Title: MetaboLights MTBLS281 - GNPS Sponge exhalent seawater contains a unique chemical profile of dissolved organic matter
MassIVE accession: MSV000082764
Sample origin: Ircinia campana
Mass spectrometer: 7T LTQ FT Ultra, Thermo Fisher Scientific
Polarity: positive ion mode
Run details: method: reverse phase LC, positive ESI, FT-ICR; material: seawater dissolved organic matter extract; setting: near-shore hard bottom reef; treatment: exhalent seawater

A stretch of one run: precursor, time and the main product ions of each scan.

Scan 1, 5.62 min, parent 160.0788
| m/z | Relative intensity |
| --- | --- |
| 97.912 | 16 |
| 99.999 | 3 |
| 111.999 | 3 |
| 116.069 | 17 |
| 118.114 | 4 |
| 118.909 | 5 |
| 128.090 | 3 |
| 132.050 | 7 |
| 141.938 | 100 |
| 142.931 | 6 |

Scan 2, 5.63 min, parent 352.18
| m/z | Relative intensity |
| --- | --- |
| 250.205 | 5 |
| 290.124 | 6 |
| 292.083 | 8 |
| 306.060 | 13 |
| 308.265 | 10 |
| 316.105 | 10 |
| 320.094 | 6 |
| 333.173 | 22 |
| 334.133 | 100 |
| 335.072 | 25 |

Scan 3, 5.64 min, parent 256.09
| m/z | Relative intensity |
| --- | --- |
| 101.931 | 79 |
| 102.996 | 17 |
| 149.990 | 100 |
| 182.025 | 98 |
| 196.101 | 13 |
| 210.073 | 16 |
| 212.084 | 36 |
| 237.060 | 25 |
| 238.112 | 77 |
| 239.023 | 19 |

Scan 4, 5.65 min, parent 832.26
| m/z | Relative intensity |
| --- | --- |
| 460.358 | 12 |
| 681.099 | 20 |
| 681.773 | 12 |
| 770.108 | 16 |
| 771.187 | 17 |
| 788.118 | 21 |
| 796.099 | 12 |
| 809.935 | 14 |
| 813.575 | 26 |
| 814.205 | 100 |

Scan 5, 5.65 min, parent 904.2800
| m/z | Relative intensity |
| --- | --- |
| 560.409 | 20 |
| 669.723 | 22 |
| 712.238 | 21 |
| 720.604 | 23 |
| 802.227 | 22 |
| 841.305 | 27 |
| 868.482 | 44 |
| 885.350 | 35 |
| 886.153 | 100 |
| 886.904 | 51 |

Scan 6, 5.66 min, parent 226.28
| m/z | Relative intensity |
| --- | --- |
| 151.980 | 11 |
| 166.135 | 13 |
| 167.091 | 5 |
| 170.088 | 10 |
| 180.146 | 17 |
| 181.090 | 7 |
| 182.006 | 5 |
| 198.031 | 18 |
| 208.004 | 100 |
| 209.041 | 15 |

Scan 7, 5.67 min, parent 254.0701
| m/z | Relative intensity |
| --- | --- |
| 83.982 | 11 |
| 101.981 | 100 |
| 102.991 | 12 |
| 161.996 | 5 |
| 179.888 | 42 |
| 180.940 | 8 |
| 212.105 | 6 |
| 222.064 | 10 |
| 236.116 | 18 |
| 237.063 | 24 |

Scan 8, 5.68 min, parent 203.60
| m/z | Relative intensity |
| --- | --- |
| 157.039 | 18 |
| 158.092 | 16 |
| 160.108 | 22 |
| 161.067 | 33 |
| 162.016 | 28 |
| 175.193 | 22 |
| 176.029 | 34 |
| 185.116 | 53 |
| 186.056 | 100 |
| 186.989 | 17 |

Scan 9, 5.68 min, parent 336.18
| m/z | Relative intensity |
| --- | --- |
| 220.235 | 4 |
| 274.196 | 11 |
| 276.187 | 6 |
| 277.170 | 5 |
| 290.019 | 9 |
| 291.043 | 9 |
| 292.039 | 12 |
| 300.115 | 8 |
| 318.087 | 100 |
| 319.059 | 30 |

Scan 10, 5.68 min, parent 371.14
| m/z | Relative intensity |
| --- | --- |
| 309.102 | 5 |
| 312.130 | 6 |
| 325.069 | 15 |
| 326.061 | 7 |
| 327.124 | 12 |
| 328.159 | 6 |
| 335.055 | 17 |
| 352.179 | 32 |
| 353.089 | 100 |
| 354.096 | 29 |

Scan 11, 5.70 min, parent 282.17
| m/z | Relative intensity |
| --- | --- |
| 208.041 | 9 |
| 222.136 | 12 |
| 236.059 | 19 |
| 237.162 | 7 |
| 238.118 | 8 |
| 246.086 | 7 |
| 254.235 | 11 |
| 264.112 | 100 |
| 265.052 | 16 |
| 282.166 | 19 |

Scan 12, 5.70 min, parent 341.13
| m/z | Relative intensity |
| --- | --- |
| 276.998 | 5 |
| 279.073 | 7 |
| 281.061 | 4 |
| 295.074 | 10 |
| 296.122 | 7 |
| 297.279 | 10 |
| 305.097 | 14 |
| 322.209 | 9 |
| 323.115 | 100 |
| 324.071 | 24 |

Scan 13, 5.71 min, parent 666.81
| m/z | Relative intensity |
| --- | --- |
| 383.955 | 14 |
| 530.978 | 10 |
| 605.188 | 11 |
| 621.122 | 11 |
| 622.151 | 52 |
| 623.169 | 14 |
| 630.089 | 23 |
| 631.016 | 36 |
| 648.147 | 100 |
| 649.139 | 91 |

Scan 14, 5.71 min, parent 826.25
| m/z | Relative intensity |
| --- | --- |
| 548.334 | 23 |
| 564.811 | 44 |
| 708.014 | 22 |
| 734.276 | 24 |
| 782.355 | 39 |
| 783.138 | 28 |
| 807.156 | 26 |
| 808.104 | 100 |
| 809.305 | 31 |
| 813.834 | 20 |

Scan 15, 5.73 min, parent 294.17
| m/z | Relative intensity |
| --- | --- |
| 220.059 | 7 |
| 234.071 | 7 |
| 235.144 | 6 |
| 248.147 | 20 |
| 250.171 | 12 |
| 258.105 | 10 |
| 262.211 | 6 |
| 266.241 | 6 |
| 276.132 | 100 |
| 277.057 | 29 |

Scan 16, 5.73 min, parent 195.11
| m/z | Relative intensity |
| --- | --- |
| 107.932 | 10 |
| 132.913 | 6 |
| 134.949 | 7 |
| 137.992 | 9 |
| 149.115 | 14 |
| 151.089 | 37 |
| 153.088 | 18 |
| 166.990 | 18 |
| 177.028 | 100 |
| 178.026 | 14 |

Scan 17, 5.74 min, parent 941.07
| m/z | Relative intensity |
| --- | --- |
| 425.968 | 8 |
| 472.176 | 12 |
| 602.027 | 8 |
| 622.644 | 7 |
| 860.326 | 7 |
| 881.293 | 10 |
| 896.414 | 10 |
| 921.786 | 17 |
| 922.753 | 15 |
| 941.064 | 100 |

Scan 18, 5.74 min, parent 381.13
| m/z | Relative intensity |
| --- | --- |
| 318.993 | 9 |
| 321.090 | 5 |
| 335.091 | 18 |
| 336.175 | 5 |
| 337.156 | 16 |
| 345.029 | 11 |
| 362.038 | 7 |
| 363.081 | 100 |
| 364.018 | 17 |
| 371.814 | 5 |

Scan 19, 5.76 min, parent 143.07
| m/z | Relative intensity |
| --- | --- |
| 70.942 | 7 |
| 82.922 | 5 |
| 96.992 | 17 |
| 98.987 | 5 |
| 101.926 | 23 |
| 107.110 | 10 |
| 110.936 | 12 |
| 124.914 | 100 |
| 126.086 | 9 |
| 134.105 | 5 |

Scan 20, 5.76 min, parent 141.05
| m/z | Relative intensity |
| --- | --- |
| 94.962 | 13 |
| 96.999 | 20 |
| 97.937 | 20 |
| 98.908 | 29 |
| 100.083 | 24 |
| 112.889 | 29 |
| 114.045 | 13 |
| 122.860 | 100 |
| 123.999 | 41 |
| 141.048 | 71 |

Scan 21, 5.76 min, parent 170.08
| m/z | Relative intensity |
| --- | --- |
| 109.104 | 4 |
| 109.929 | 13 |
| 111.063 | 15 |
| 112.070 | 6 |
| 124.011 | 25 |
| 126.088 | 5 |
| 128.054 | 34 |
| 142.004 | 14 |
| 152.053 | 100 |
| 152.948 | 27 |

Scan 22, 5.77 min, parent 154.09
| m/z | Relative intensity |
| --- | --- |
| 83.963 | 12 |
| 94.954 | 17 |
| 108.973 | 16 |
| 110.058 | 12 |
| 111.079 | 13 |
| 111.990 | 100 |
| 113.032 | 11 |
| 125.993 | 68 |
| 135.979 | 78 |
| 136.977 | 61 |

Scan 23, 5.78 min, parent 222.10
| m/z | Relative intensity |
| --- | --- |
| 87.976 | 23 |
| 101.952 | 7 |
| 115.976 | 4 |
| 129.987 | 12 |
| 146.925 | 3 |
| 148.028 | 100 |
| 162.000 | 4 |
| 179.983 | 7 |
| 203.104 | 4 |
| 204.060 | 27 |

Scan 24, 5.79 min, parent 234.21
| m/z | Relative intensity |
| --- | --- |
| 156.094 | 13 |
| 158.091 | 2 |
| 174.115 | 100 |
| 188.117 | 1 |
| 190.049 | 1 |
| 192.123 | 2 |
| 206.090 | 2 |
| 216.054 | 12 |
| 217.073 | 2 |

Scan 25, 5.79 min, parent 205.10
| m/z | Relative intensity |
| --- | --- |
| 145.080 | 2 |
| 149.139 | 1 |
| 159.000 | 3 |
| 163.028 | 6 |
| 173.155 | 1 |
| 177.008 | 6 |
| 187.013 | 10 |
| 188.003 | 100 |

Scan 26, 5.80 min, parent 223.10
| m/z | Relative intensity |
| --- | --- |
| 87.936 | 29 |
| 116.141 | 5 |
| 130.014 | 13 |
| 147.986 | 100 |
| 148.991 | 22 |
| 176.998 | 5 |
| 179.957 | 7 |
| 180.994 | 4 |
| 204.012 | 20 |
| 205.088 | 24 |

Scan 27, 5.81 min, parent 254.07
| m/z | Relative intensity |
| --- | --- |
| 83.949 | 11 |
| 101.952 | 100 |
| 147.953 | 6 |
| 162.036 | 9 |
| 179.951 | 43 |
| 208.006 | 6 |
| 212.003 | 7 |
| 235.003 | 15 |
| 236.088 | 34 |
| 237.004 | 6 |

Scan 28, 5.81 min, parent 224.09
| m/z | Relative intensity |
| --- | --- |
| 87.964 | 36 |
| 88.878 | 10 |
| 130.035 | 16 |
| 148.020 | 80 |
| 149.031 | 55 |
| 149.974 | 100 |
| 178.082 | 10 |
| 182.007 | 9 |
| 204.991 | 26 |
| 206.062 | 63 |

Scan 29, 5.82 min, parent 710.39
| m/z | Relative intensity |
| --- | --- |
| 550.408 | 8 |
| 628.039 | 12 |
| 630.064 | 8 |
| 648.236 | 10 |
| 656.917 | 15 |
| 674.198 | 20 |
| 687.775 | 8 |
| 692.110 | 100 |
| 692.746 | 19 |
| 693.293 | 25 |

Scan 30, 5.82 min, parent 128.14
| m/z | Relative intensity |
| --- | --- |
| 71.898 | 10 |
| 81.876 | 5 |
| 82.949 | 51 |
| 83.937 | 4 |
| 84.945 | 7 |
| 85.905 | 41 |
| 99.959 | 27 |
| 100.924 | 11 |
| 109.865 | 62 |
| 110.936 | 100 |
